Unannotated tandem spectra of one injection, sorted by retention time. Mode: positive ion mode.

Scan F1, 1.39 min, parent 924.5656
W, <10%: 300.0825	548.5583	677.9764	545.5101	921.6626	298.1623	906.2231	920.5530	327.1448	329.9760	679.0254	730.7339	660.8666 | M, 10-40%: 789.9982 | S, >40%: 922.0131	923.0179

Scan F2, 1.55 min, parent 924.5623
W, <10%: 790.0743	922.1554	921.4609	439.1471	864.2138	365.0991	433.9297	677.9739 | M, 10-40%: 923.0192	539.1113	789.9936 | S, >40%: 922.0110

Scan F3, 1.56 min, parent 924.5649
W, <10%: 918.6980	172.1199	851.8589	834.8937	803.6963	364.0700	489.1992	613.9418	222.9766	648.9024	474.0392	801.5373	667.7866	187.8796	793.3843	922.7008	677.9790 | M, 10-40%: 923.0157	789.9764 | S, >40%: 922.0124

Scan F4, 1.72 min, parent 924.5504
W, <10%: 373.3196	211.0162	789.9852	565.9642	381.0986	551.1210	409.4621	746.0753	908.3065	332.9936	790.0758	250.9033	413.2637	921.1546	238.9496	454.9361	585.8920	653.7420	609.4049	763.7881	677.9674 | M, 10-40%: 923.0095 | S, >40%: 922.0106

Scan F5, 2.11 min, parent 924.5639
W, <10%: 204.0871	677.9421	790.0245	801.0107	433.9186	726.6197	789.9777	524.1106	870.9925	699.9865	921.3702 | M, 10-40%: 923.0173 | S, >40%: 922.0128

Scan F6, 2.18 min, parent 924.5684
W, <10%: 677.9780	796.5000	519.7825	460.7901	486.2818	657.9590	922.1379 | M, 10-40%: 173.0813	250.9206	789.9955 | S, >40%: 922.0114	923.0158

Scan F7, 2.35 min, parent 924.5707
W, <10%: 806.2907	754.8926	131.9846	401.2867	709.3091	827.7772	879.9297	921.7002	790.9907	586.0311 | M, 10-40%: 923.0183	789.9985 | S, >40%: 922.0151

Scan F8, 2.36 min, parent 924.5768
W, <10%: 801.3262	789.9823	168.0326	726.7592	565.9894	703.8295	453.9651	565.9420	633.8398	677.9713 | M, 10-40%: 923.0117	907.6487 | S, >40%: 922.0156

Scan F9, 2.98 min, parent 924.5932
W, <10%: 451.7285	567.9395	922.1604	789.9868 | M, 10-40%: 923.0194 | S, >40%: 922.0099

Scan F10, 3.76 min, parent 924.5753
W, <10%: 677.9809	679.8104	891.9767	919.4130	921.6647	922.1685 | M, 10-40%: 923.0095	789.9910 | S, >40%: 922.0112

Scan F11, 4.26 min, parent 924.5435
W, <10%: 677.9414	657.9791	921.5172	921.9279	791.0003	677.9765	789.9714 | M, 10-40%: 923.0111 | S, >40%: 922.0132

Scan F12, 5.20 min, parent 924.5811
W, <10%: 883.5193	637.9641	677.9856	101.0845	790.9889	321.9184	652.9469	660.4473	847.8456	922.2667	789.9678 | M, 10-40%: 923.0203	790.0084 | S, >40%: 922.0092

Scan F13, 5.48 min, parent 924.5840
W, <10%: 791.0330	534.7266	817.1780	903.7057	789.9855	865.6368	713.0640	922.1262 | M, 10-40%: 923.0150	678.0394 | S, >40%: 922.0120

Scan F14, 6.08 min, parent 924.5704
W, <10%: 790.0049	434.9461	481.2266	922.2546	858.5919	907.8325	220.0493	831.6551	431.9594 | M, 10-40%: 923.0133 | S, >40%: 922.0129

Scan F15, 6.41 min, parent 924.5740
W, <10%: 592.6169	219.0801	189.0239	530.9500	710.9916	395.1512	641.2474	919.8954	311.1479	778.1013	333.1107	448.1281	640.0638	565.9587	788.4031	495.0735	789.2301	789.3475	678.9587	677.9952	789.9696	791.0073 | M, 10-40%: 923.0208 | S, >40%: 922.0158

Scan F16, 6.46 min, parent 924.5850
W, <10%: 311.1643	796.5611	319.9473	425.7892	830.2328	877.2260	526.3321	720.6349	453.0892	600.9849	561.1624	606.2889	918.2814 | M, 10-40%: 923.0163	789.9948 | S, >40%: 922.0093

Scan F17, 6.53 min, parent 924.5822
W, <10%: 918.9843	817.4946	922.1288	311.1514	690.9843	710.4188	805.2244	880.6920	647.0396	326.9442	565.9871	776.2985	921.2537	697.9213	922.5874	920.4645 | M, 10-40%: 923.0145	790.0090 | S, >40%: 922.0112

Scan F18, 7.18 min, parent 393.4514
S, >40%: 234.1288	391.2026	183.1477	259.1139	133.0594	343.4227	384.1890	216.0718	344.2011	387.0726	136.0597	390.1438	141.1040	355.7773	316.1161	239.9892	368.3922	372.3362	385.1880	333.9536	141.1381	144.8880	213.1279	258.1552	373.2083	387.1783	129.0438	258.0497

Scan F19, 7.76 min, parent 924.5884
W, <10%: 598.1308	711.1705	268.9917	295.1537	615.1998	537.9543	763.8459	789.9863	921.8194	319.9478	459.2135	922.2725 | S, >40%: 922.0117	923.0159

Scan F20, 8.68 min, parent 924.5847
W, <10%: 681.4781	174.0363	749.0568	789.9941	265.0638	698.9844	431.9557	665.1941	790.9705	918.9131	454.2824	656.9117	808.7185	469.0010	864.6118	904.5005	907.6927	565.9539 | M, 10-40%: 923.0190	677.9726 | S, >40%: 922.0140

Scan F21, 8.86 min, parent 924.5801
W, <10%: 853.3955	467.2520	818.8766	259.0957	790.1127	678.9958	575.9994	219.0710	825.0089	288.2320	322.1835	167.0080	828.2181	473.9380	230.9942	418.1635	790.9854	851.7688	789.9821	792.2786	811.0381	453.9463	884.7700	291.9632	565.9676	677.9722 | M, 10-40%: 923.0133 | S, >40%: 922.0146

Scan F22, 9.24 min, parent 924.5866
W, <10%: 565.9701	791.9832	231.0639	518.0655	843.1973	708.4695	807.9995	280.0018	564.0262	882.7480	887.0035	922.8061	169.0564	801.7055	533.8076	801.3337	920.4202	247.9292	573.1736	893.3615	423.7675	608.6124	790.0049	922.1008 | M, 10-40%: 923.0164 | S, >40%: 922.0103

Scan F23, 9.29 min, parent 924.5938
W, <10%: 403.9978	913.3260	746.6437	344.1476	773.2783	846.4447	300.0854	770.0062	921.7939	627.9443	683.5190	678.0472	920.9424	329.9786	347.4294	525.9373	909.3796	567.9628	760.7201	790.1395 | M, 10-40%: 923.0140	789.9916	565.9730 | S, >40%: 922.0117

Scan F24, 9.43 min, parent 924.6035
W, <10%: 619.8984	706.0915	318.8918	382.1042	847.3535	666.0345	545.9652	588.6569	789.9917	854.9054	885.8213	687.1446	580.2297	599.0281	913.4337	641.8166	228.1311	433.9402 | M, 10-40%: 923.0154	677.9865 | S, >40%: 922.0149

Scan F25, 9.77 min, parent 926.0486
W, <10%: 710.3316	184.1011	195.9707	232.1004	790.0574	922.7735	892.5865	416.2106	879.4151	334.1454	415.2000	518.2397	620.2826	194.9470	879.3738	405.9360	790.7902	844.8201	919.6815	364.2018	814.6405	371.1761 | M, 10-40%: 924.0190	709.3257	229.1333	159.0972 | S, >40%: 922.0120	923.0120

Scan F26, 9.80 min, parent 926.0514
W, <10%: 387.2039	562.2630	790.9893	710.3397	799.0818	646.2881	677.0609	364.1889	751.2255	521.5562	334.1565	416.1945	613.5027	218.1252	159.0914	503.2932	824.5921	217.1190	677.9865 | M, 10-40%: 709.3343	924.0145	765.2401	790.0004	415.2087	417.1937 | S, >40%: 922.0126	923.0161

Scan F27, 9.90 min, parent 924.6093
W, <10%: 789.9877	922.8834	451.9241	565.9561	921.8440	833.0360	453.9609	913.3458	921.8923	731.2647	830.0009	853.6112	862.9376	874.4080	846.5917	545.9548	921.5057 | M, 10-40%: 923.0182 | S, >40%: 922.0074

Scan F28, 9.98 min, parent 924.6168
W, <10%: 399.2932	839.6874	782.1365	792.3470	726.2798	565.9816	755.0917	921.6262	453.1979	689.3815	921.4567	677.9706 | M, 10-40%: 923.0123	789.9883	705.8406 | S, >40%: 922.0142

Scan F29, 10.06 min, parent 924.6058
W, <10%: 485.1666	677.9713	789.9904	791.6752	657.9692	694.4686	921.9269	726.7195	225.1409	197.1243	412.2656	791.0148	565.9479	922.2310	472.5447	543.4277	921.8202	677.9848	732.6047	298.0074	317.9320	508.2461 | M, 10-40%: 923.0127 | S, >40%: 922.0122

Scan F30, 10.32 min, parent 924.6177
W, <10%: 901.8563	790.9907	922.1366	322.9751	565.9553	769.9886	920.6254	411.2594	910.4991	309.2047	888.9843	922.8544	566.9923	657.9510	719.8668	288.1432	516.4862	566.9402	864.6933	446.2590	878.1022 | M, 10-40%: 923.0184	789.9909 | S, >40%: 922.0097

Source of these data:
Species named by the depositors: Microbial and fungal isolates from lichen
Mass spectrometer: maXis
Material: agar culture extract
Data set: Lichen isolates
